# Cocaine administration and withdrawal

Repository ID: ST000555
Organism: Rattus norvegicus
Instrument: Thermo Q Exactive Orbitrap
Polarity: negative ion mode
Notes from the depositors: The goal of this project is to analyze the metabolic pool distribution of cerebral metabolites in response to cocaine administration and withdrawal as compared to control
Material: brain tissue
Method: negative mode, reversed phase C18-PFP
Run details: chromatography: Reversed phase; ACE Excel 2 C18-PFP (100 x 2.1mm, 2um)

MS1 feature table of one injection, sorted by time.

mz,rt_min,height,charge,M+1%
530.7,5.81,7.7e3,-,-
940.5,5.81,7.6e3,-,-
922.3,5.81,7.6e3,-,-
161.1,5.81,6.3e3,-,-
668.4,5.81,5.8e3,-,-
853.2,5.81,3.6e4,-,-
842.5,5.81,2.9e4,-,-
952.9,5.81,2.4e4,-,-
779.1,5.81,1.6e4,-,-
609.1,5.81,1.4e4,-,-
848.4,5.81,1.2e4,-,-
941.5,5.81,1.1e4,-,-
730.7,5.81,8.4e3,-,-
703.9,5.81,6.3e3,-,-
361.4,5.82,2.1e4,-,-
504.4,5.82,1.3e4,-,-
780.7,5.82,1.1e4,-,-
399.0,5.82,1.1e4,-,-
924.7,5.82,1.0e4,-,-
849.8,5.82,1.0e4,-,-
967.2,5.82,8.0e3,-,-
709.5,5.82,7.5e3,-,-
921.2,5.82,7.1e3,-,-
721.6,5.82,6.5e3,-,-
599.4,5.82,6.4e3,-,-
600.4,5.82,6.3e3,-,-
890.2,5.83,2.6e4,-,-
973.8,5.83,1.9e4,-,-
930.1,5.83,1.9e4,-,-
713.7,5.83,1.4e4,-,-
728.6,5.83,1.2e4,-,-
629.4,5.83,1.1e4,-,-
602.4,5.83,9.4e3,-,-
922.8,5.83,8.5e3,-,-
811.9,5.83,8.4e3,-,-
625.3,5.83,8.1e3,-,-
698.3,5.83,7.3e3,-,-
442.4,5.83,6.0e3,-,-
866.1,5.83,4.8e4,-,-
951.3,5.83,4.0e4,-,-
643.2,5.83,3.1e4,-,-
368.9,5.83,2.4e4,-,-
348.4,5.83,1.8e4,-,-
651.0,5.83,1.5e4,1,45
664.9,5.83,1.3e4,-,-
665.6,5.83,1.2e4,-,-
247.2,5.83,1.2e4,-,-
704.2,5.83,1.0e4,-,-
441.8,5.83,9.8e3,-,-
798.1,5.83,9.5e3,-,-
777.8,5.83,8.7e3,-,-
958.5,5.83,8.4e3,-,-
942.4,5.83,7.3e3,-,-
923.4,5.83,7.2e3,-,-
584.6,5.83,7.1e3,-,-
934.7,5.83,6.9e3,-,-
169.1,5.83,6.4e3,-,-
585.5,5.83,6.3e3,-,-
581.9,5.84,4.5e4,-,-
820.3,5.84,3.7e4,1,51
568.1,5.84,3.5e4,-,-
379.3,5.84,3.0e4,-,-
792.5,5.84,2.8e4,-,-
443.3,5.84,2.3e4,-,-
973.2,5.84,1.6e4,-,-
683.8,5.84,1.6e4,-,-
855.3,5.84,1.4e4,-,-
634.1,5.84,1.4e4,-,-
381.4,5.84,1.4e4,-,-
639.6,5.84,1.3e4,-,-
953.8,5.84,1.3e4,-,-
801.4,5.84,1.3e4,-,-
685.2,5.84,1.3e4,-,-
878.8,5.84,1.2e4,-,-
806.3,5.84,1.2e4,-,-
439.3,5.84,9.1e3,-,-
473.1,5.84,7.9e3,-,-
638.5,5.84,7.5e3,-,-
651.6,5.84,6.8e3,-,-
680.1,5.84,6.6e3,-,-
681.7,5.84,5.9e3,-,-
393.4,5.85,4.1e4,-,-
904.8,5.85,3.0e4,1,72
788.5,5.85,2.6e4,-,-
761.7,5.85,2.2e4,-,-
369.3,5.85,2.2e4,-,-
935.8,5.85,1.7e4,1,42
448.7,5.85,1.7e4,-,-
908.0,5.85,1.7e4,-,-
910.5,5.85,1.4e4,-,-
640.6,5.85,1.2e4,-,-
945.2,5.85,1.2e4,-,-
579.8,5.85,1.2e4,-,-
817.3,5.85,1.1e4,-,-
920.1,5.85,8.4e3,-,-
724.5,5.85,7.1e3,-,-
758.8,5.85,7.0e3,-,-
722.7,5.85,6.9e3,-,-
862.3,5.85,6.5e3,-,-
569.3,5.85,3.3e4,-,-
819.7,5.85,2.7e4,-,-
876.7,5.85,2.3e4,-,-
889.4,5.85,2.1e4,-,-
897.3,5.85,1.8e4,-,-
837.5,5.85,1.4e4,-,-
974.9,5.85,1.3e4,-,-
700.6,5.85,1.0e4,-,-
410.3,5.85,9.5e3,-,-
183.2,5.85,9.2e3,-,-
769.6,5.85,9.1e3,-,-
692.4,5.85,8.4e3,-,-
919.2,5.85,7.8e3,-,-
922.0,5.85,7.7e3,-,-
633.3,5.85,7.5e3,-,-
380.7,5.85,6.8e3,-,-
735.4,5.85,5.7e3,-,-
951.9,5.86,4.1e4,-,-
904.0,5.86,3.1e4,-,-
818.6,5.86,2.6e4,-,-
674.7,5.86,2.3e4,-,-
480.4,5.86,1.3e4,-,-
592.7,5.86,1.1e4,-,-
747.8,5.86,1.1e4,-,-
524.6,5.86,9.5e3,-,-
552.7,5.86,8.9e3,-,-
825.4,5.86,7.9e3,-,-
848.5,5.86,7.6e3,-,-
515.4,5.86,6.6e3,-,-
485.2,5.86,5.9e3,-,-
864.5,5.87,2.7e4,-,-
930.7,5.87,2.0e4,1,60
507.5,5.87,1.3e4,-,-
656.7,5.87,1.2e4,-,-
423.6,5.87,7.9e3,-,-
407.2,5.87,7.8e3,-,-
941.1,5.87,6.3e3,-,-
622.5,5.87,5.2e4,-,-
929.8,5.87,2.0e4,-,-
474.5,5.87,1.9e4,-,-
635.9,5.87,1.7e4,-,-
950.3,5.87,1.7e4,-,-
687.6,5.87,1.6e4,-,-
402.7,5.87,1.3e4,-,-
676.9,5.87,1.2e4,-,-
684.1,5.87,1.2e4,-,-
906.7,5.87,1.1e4,-,-
167.1,5.87,1.1e4,-,-
757.1,5.87,1.1e4,-,-
912.0,5.87,1.1e4,-,-
680.6,5.87,1.0e4,-,-
898.0,5.87,6.8e3,-,-
852.2,5.88,4.8e4,-,-
867.4,5.88,4.7e4,-,-
414.8,5.88,2.8e4,-,-
808.5,5.88,2.4e4,1,65
885.0,5.88,1.7e4,1,51
879.8,5.88,1.7e4,-,-
265.3,5.88,1.7e4,-,-
794.4,5.88,1.6e4,1,76
917.0,5.88,1.4e4,-,-
931.1,5.88,1.2e4,-,-
878.4,5.88,1.1e4,-,-
544.4,5.88,8.5e3,-,-
797.3,5.88,8.5e3,-,-
356.9,5.89,3.8e4,1,35
833.7,5.89,3.7e4,-,-
889.9,5.89,2.4e4,-,-
804.3,5.89,2.1e4,-,-
814.0,5.89,1.7e4,-,-
894.3,5.89,1.4e4,-,-
903.6,5.89,1.4e4,-,-
655.5,5.89,1.4e4,-,-
958.1,5.89,1.3e4,-,-
957.2,5.89,1.2e4,-,-
812.8,5.89,1.0e4,-,-
711.7,5.89,9.7e3,-,-
201.1,5.89,7.6e3,-,-
467.6,5.89,6.4e3,-,-
606.1,5.90,5.3e4,1,45
492.3,5.90,3.8e4,-,-
856.1,5.90,3.6e4,-,-
891.5,5.90,2.6e4,-,-
902.2,5.90,2.3e4,-,-
712.4,5.90,1.8e4,-,-
925.4,5.90,1.7e4,-,-
830.2,5.90,1.6e4,-,-
387.4,5.90,1.2e4,-,-
775.7,5.90,1.2e4,-,-
668.5,5.90,9.7e3,-,-
758.5,5.90,8.2e3,-,-
899.2,5.90,7.7e3,-,-
921.8,5.90,6.5e3,-,-
923.9,5.90,2.6e4,-,-
609.0,5.90,2.1e4,-,-
400.3,5.90,2.1e4,-,-
791.2,5.90,1.9e4,-,-
388.4,5.90,1.4e4,-,-
587.6,5.90,1.3e4,-,-
938.1,5.90,1.3e4,-,-
975.3,5.90,1.2e4,-,-
